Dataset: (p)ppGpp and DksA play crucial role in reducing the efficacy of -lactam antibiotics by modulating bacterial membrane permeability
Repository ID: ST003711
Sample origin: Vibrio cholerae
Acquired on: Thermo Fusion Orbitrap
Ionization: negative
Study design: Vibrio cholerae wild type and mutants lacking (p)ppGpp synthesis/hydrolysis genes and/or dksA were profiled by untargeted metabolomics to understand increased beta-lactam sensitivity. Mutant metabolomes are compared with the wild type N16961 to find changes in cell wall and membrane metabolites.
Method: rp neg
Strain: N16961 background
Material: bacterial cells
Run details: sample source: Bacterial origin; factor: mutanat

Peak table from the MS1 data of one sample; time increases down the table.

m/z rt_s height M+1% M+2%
230.986 705 9.4e3 - -
700.493 705 8.4e3 - -
469.158 705 8.0e3 - -
391.226 705 6.3e3 - -
717.529 707 3.0e4 - -
632.430 707 2.7e4 35 -
718.541 707 2.3e4 - -
733.503 707 1.5e4 47 -
224.996 707 1.2e4 - -
743.487 707 9.1e3 - -
735.482 707 9.0e3 - -
772.453 707 7.6e3 - -
676.493 707 7.0e3 - -
673.482 707 6.7e3 - -
379.001 707 5.3e3 - -
113.926 708 3.2e4 - -
130.983 708 2.6e4 - -
813.491 708 2.0e4 55 -
180.989 708 2.0e4 - -
192.989 708 2.0e4 - -
294.982 708 1.7e4 - -
114.934 708 1.7e4 - -
173.926 708 1.5e4 - -
132.942 708 1.2e4 - -
418.996 708 1.0e4 - -
808.422 708 9.8e3 - -
814.438 708 9.5e3 - -
658.454 708 8.6e3 - -
441.127 708 8.5e3 - -
142.992 708 8.3e3 - -
128.997 708 8.1e3 - -
92.996 708 6.3e3 - -
844.466 710 2.4e4 51 -
619.435 710 1.8e4 41 -
129.936 710 1.4e4 - -
850.483 710 1.3e4 - -
777.504 710 1.2e4 - -
200.998 710 1.2e4 - -
954.426 710 1.1e4 - -
875.461 710 9.9e3 - -
835.441 710 9.7e3 - -
387.115 710 8.4e3 - -
455.142 710 7.7e3 - -
396.146 710 7.3e3 - -
777.446 710 7.0e3 - -
948.408 710 6.7e3 - -
146.987 710 6.4e3 - -
417.000 710 5.7e3 - -
160.976 712 3.0e4 - -
849.445 712 2.9e4 39 -
825.470 712 2.6e4 37 -
168.989 712 2.0e4 - -
82.954 712 1.9e4 - -
855.462 712 1.2e4 - -
761.459 712 1.1e4 - -
912.454 712 1.1e4 - -
917.433 712 1.1e4 - -
126.881 712 1.0e4 - -
892.454 712 8.4e3 - -
243.890 712 7.9e3 - -
145.923 712 6.7e3 - -
772.469 712 6.7e3 - -
876.409 712 6.4e3 - -
841.458 712 6.2e3 - -
294.885 714 2.4e4 - -
148.950 714 1.5e4 - -
164.836 714 1.3e4 - -
172.868 714 9.1e3 - -
296.882 714 8.9e3 - -
150.999 714 8.8e3 - -
218.989 714 8.4e3 - -
308.907 714 8.1e3 - -
418.895 714 7.1e3 - -
182.859 715 2.5e4 - -
434.872 715 2.1e4 - -
159.979 715 1.9e4 - -
430.860 715 1.7e4 - -
328.881 715 1.4e4 - -
140.868 715 1.2e4 - -
452.279 715 1.0e4 - -
330.878 715 9.9e3 - -
664.484 715 8.0e3 - -
519.850 715 6.6e3 - -
178.949 717 3.1e4 - -
799.454 717 3.0e4 41 -
389.892 717 2.9e4 - -
138.869 717 2.8e4 - -
181.917 717 2.5e4 - -
570.847 717 2.4e4 - -
873.491 717 2.4e4 46 -
502.860 717 2.2e4 - -
138.871 717 2.0e4 - -
871.475 717 1.6e4 47 -
498.848 717 1.5e4 - -
234.912 717 1.5e4 - -
144.904 717 1.4e4 - -
233.861 717 1.4e4 - -
218.982 717 1.2e4 - -
338.894 717 1.2e4 - -
396.868 717 1.1e4 - -
318.852 717 1.0e4 - -
469.284 717 9.9e3 - -
119.907 717 9.8e3 - -
797.438 717 9.6e3 - -
146.901 717 9.2e3 - -
322.887 717 9.2e3 - -
201.889 717 9.0e3 - -
279.867 717 9.0e3 - -
192.889 717 8.8e3 - -
290.934 717 8.5e3 - -
260.902 717 8.4e3 - -
235.858 717 8.2e3 - -
813.469 717 6.9e3 - -
281.864 717 6.7e3 - -
257.819 717 6.2e3 - -
432.857 717 5.9e3 - -
332.877 717 5.7e3 - -
386.840 717 5.7e3 - -
114.938 717 5.0e3 - -
156.930 719 2.1e4 - -
356.924 719 1.9e4 - -
362.873 719 1.9e4 - -
182.861 719 1.8e4 - -
190.891 719 1.8e4 - -
305.927 719 1.7e4 - -
199.851 719 1.5e4 - -
184.858 719 1.3e4 - -
249.905 719 1.3e4 - -
199.849 719 1.3e4 - -
91.014 719 1.2e4 - -
456.862 719 1.2e4 - -
114.990 719 1.1e4 - -
163.897 719 1.0e4 - -
320.887 719 1.0e4 - -
706.822 719 1.0e4 - -
136.932 719 9.6e3 - -
486.882 719 9.0e3 - -
554.869 719 8.8e3 - -
194.924 719 8.6e3 - -
112.940 719 8.6e3 - -
154.898 719 7.7e3 - -
260.916 719 7.5e3 - -
290.874 719 7.2e3 - -
320.849 719 7.0e3 - -
587.837 719 6.9e3 - -
132.982 719 5.7e3 - -
576.864 721 3.3e4 - -
208.936 721 3.0e4 - -
457.879 721 2.4e4 - -
436.877 721 2.0e4 - -
638.835 721 1.8e4 - -
266.910 721 1.8e4 - -
243.956 721 1.8e4 - -
158.928 721 1.7e4 - -
385.880 721 1.7e4 - -
302.899 721 1.5e4 - -
899.507 721 1.3e4 49 -
201.848 721 1.2e4 - -
388.875 721 9.4e3 - -
358.861 721 9.0e3 - -
278.908 721 8.6e3 - -
246.937 721 8.2e3 - -
464.856 721 8.0e3 - -
270.906 721 7.3e3 - -
84.951 721 7.0e3 - -
373.914 721 6.6e3 - -
441.902 721 6.4e3 - -
560.818 721 6.4e3 - -
159.982 721 6.1e3 - -
463.896 723 2.6e4 - -
525.867 723 1.9e4 - -
424.912 723 1.6e4 - -
110.943 723 1.5e4 - -
379.931 723 1.4e4 - -
593.854 723 1.3e4 - -
268.907 723 1.2e4 - -
492.899 723 1.1e4 - -
566.835 723 1.1e4 - -
406.881 723 1.0e4 - -
453.867 723 1.0e4 - -
712.839 723 9.9e3 - -
627.282 723 9.7e3 - -
544.217 723 9.4e3 - -
198.932 723 9.1e3 - -
634.823 723 8.3e3 - -
256.882 723 7.2e3 - -
218.934 723 5.5e3 - -
394.892 724 3.0e4 - -
200.920 724 2.2e4 - -
188.894 724 1.8e4 - -
216.937 724 1.5e4 - -
524.850 724 1.4e4 - -
334.898 724 1.4e4 - -
170.944 724 1.2e4 - -
592.838 724 1.2e4 - -
167.932 724 1.2e4 - -
276.924 724 1.1e4 - -
404.882 724 1.1e4 - -
185.911 724 1.1e4 - -
352.912 724 1.1e4 - -
344.911 724 9.6e3 - -
326.866 724 8.8e3 - -
183.914 724 8.4e3 - -
286.970 724 8.4e3 - -
336.895 724 8.2e3 - -
560.887 724 7.9e3 - -
661.842 724 7.9e3 - -
379.863 724 6.2e3 - -
292.987 724 5.9e3 - -
473.853 724 5.2e3 - -
614.274 726 1.5e4 48 -
92.928 726 1.3e4 - -
324.869 726 1.2e4 - -
308.916 726 1.2e4 - -
571.245 726 1.1e4 - -
384.863 726 1.0e4 - -
94.925 726 9.7e3 - -
328.904 726 8.7e3 - -
228.903 726 7.5e3 - -
447.851 726 7.5e3 - -
76.988 726 6.1e3 - -
296.951 726 5.4e3 - -
583.825 726 5.4e3 - -
589.843 726 5.1e3 - -
402.885 728 1.8e4 - -
202.918 728 1.7e4 - -
317.892 728 1.4e4 - -
155.010 728 1.3e4 - -
545.229 728 1.3e4 - -
479.870 728 1.0e4 - -
379.922 728 9.7e3 - -
430.929 728 9.3e3 - -
394.853 728 9.2e3 - -
392.856 728 8.7e3 - -
521.855 728 8.4e3 - -
640.840 728 8.2e3 - -
296.891 728 8.2e3 - -
284.925 728 7.6e3 - -
258.878 728 7.2e3 - -
541.840 728 6.4e3 - -
702.810 728 5.9e3 - -
386.861 728 5.8e3 - -
257.919 728 5.7e3 - -
192.889 728 5.3e3 - -
401.853 728 4.9e3 - -
644.851 730 1.8e4 - -
504.865 730 1.4e4 - -
311.944 730 1.3e4 - -
660.825 730 1.1e4 - -
419.876 730 8.3e3 - -
452.851 730 6.4e3 - -
396.852 730 6.2e3 - -
628.874 730 4.4e3 - -
294.954 731 3.3e4 - -
530.867 731 1.6e4 - -
323.909 731 1.6e4 - -
370.887 731 1.3e4 - -
412.899 731 1.2e4 - -
599.871 731 1.1e4 - -
396.891 731 1.1e4 - -
114.990 731 1.0e4 - -
239.988 731 8.4e3 - -
520.839 731 7.6e3 - -
615.845 731 7.6e3 - -
281.925 731 7.3e3 - -
635.260 731 6.6e3 - -
325.907 731 6.5e3 - -
506.862 731 6.0e3 - -
189.932 731 5.7e3 - -
480.886 731 5.6e3 - -
537.829 731 5.2e3 - -
469.841 731 4.2e3 - -
582.881 733 2.4e4 - -
264.935 733 2.0e4 - -
374.907 733 2.0e4 - -
174.002 733 1.6e4 - -
598.855 733 1.4e4 - -
547.858 733 9.3e3 - -
588.826 733 7.5e3 - -
393.894 733 6.6e3 - -
728.813 733 6.2e3 - -
204.925 733 3.9e3 - -
362.941 735 2.9e4 - -
462.880 735 2.0e4 - -
157.012 735 2.0e4 - -
162.940 735 1.3e4 - -
536.884 735 1.2e4 - -
349.912 735 1.0e4 - -
322.893 735 7.7e3 - -
438.874 735 6.6e3 - -
447.910 735 6.2e3 - -
458.868 735 6.1e3 - -
340.900 735 6.0e3 - -
339.884 735 5.9e3 - -
376.904 735 5.9e3 - -
187.934 735 5.7e3 - -
130.957 735 5.1e3 - -
369.902 735 5.1e3 - -
192.959 735 4.2e3 - -
546.841 735 3.9e3 - -
452.923 737 2.7e4 - -
332.922 737 2.3e4 - -
531.884 737 1.7e4 - -
411.882 737 1.4e4 - -
650.868 737 1.1e4 - -
417.900 737 9.2e3 - -
510.882 737 8.0e3 - -
298.888 737 6.6e3 - -
498.916 737 6.5e3 - -
718.856 737 5.9e3 - -
146.988 737 5.5e3 - -
118.931 737 4.6e3 - -
145.950 737 4.6e3 - -
526.856 737 4.5e3 - -
182.897 737 4.4e3 - -
677.815 737 4.1e3 - -
255.922 739 1.4e4 - -
572.852 739 1.0e4 - -
666.843 739 9.6e3 - -
475.859 739 6.1e3 - -
734.830 739 5.7e3 - -
708.828 739 4.7e3 - -
149.024 739 3.6e3 - -
375.851 739 2.6e3 - -
468.897 740 1.5e4 - -
400.910 740 1.5e4 - -
442.894 740 1.4e4 - -
588.898 740 1.1e4 - -
537.901 740 1.1e4 - -
204.957 740 1.0e4 - -
254.906 740 6.7e3 - -
390.881 740 5.5e3 - -
444.891 740 4.6e3 - -
90.993 742 1.5e4 - -
485.887 742 9.5e3 - -
667.859 742 6.1e3 - -
548.874 742 6.0e3 - -
604.872 742 5.9e3 - -
154.974 744 2.8e4 - -
401.926 744 2.1e4 - -
280.938 744 1.5e4 - -
240.929 744 1.3e4 - -
112.999 744 1.3e4 - -
391.897 744 1.0e4 - -
249.964 744 8.3e3 - -
172.958 744 6.3e3 - -
447.919 744 5.8e3 - -
515.897 744 4.8e3 - -
91.235 744 4.2e3 - -
130.979 744 3.9e3 - -
114.990 746 7.1e3 - -
166.994 746 5.5e3 - -
656.886 746 4.6e3 - -
147.970 746 4.1e3 - -
91.012 747 1.2e4 - -
605.888 747 6.8e3 - -
110.985 747 3.6e3 - -
646.857 747 3.3e3 - -
104.035 747 3.0e3 - -
520.911 749 1.5e4 - -
90.995 749 8.9e3 - -
201.932 749 7.0e3 - -
578.869 749 6.8e3 - -
367.907 749 5.5e3 - -
330.921 749 5.5e3 - -
126.979 749 5.1e3 - -
421.884 749 3.9e3 - -
181.072 749 3.5e3 - -
554.891 751 5.0e3 - -
155.071 751 4.2e3 - -
289.934 751 3.0e3 - -
469.913 753 1.5e4 - -
184.950 753 7.2e3 - -
418.916 753 6.7e3 - -
486.903 753 6.0e3 - -
527.872 753 5.6e3 - -
146.949 753 3.3e3 - -
543.846 753 2.9e3 - -
553.875 754 9.0e3 - -
219.952 754 5.8e3 - -
126.881 754 3.8e3 - -
169.087 754 3.7e3 - -
113.000 754 3.5e3 - -
179.035 754 3.0e3 - -
91.014 756 1.9e4 - -
511.853 756 4.2e3 - -
621.862 756 4.1e3 - -
192.959 756 3.9e3 - -
159.986 756 3.6e3 - -
108.989 756 3.6e3 - -
136.863 758 1.4e4 - -
204.925 758 4.6e3 - -
136.983 758 3.8e3 - -
616.861 758 3.3e3 - -
350.928 760 1.2e4 - -
177.957 760 1.1e4 - -
298.943 760 4.6e3 - -
143.108 760 3.7e3 - -
222.949 760 3.4e3 - -
221.903 760 3.3e3 - -
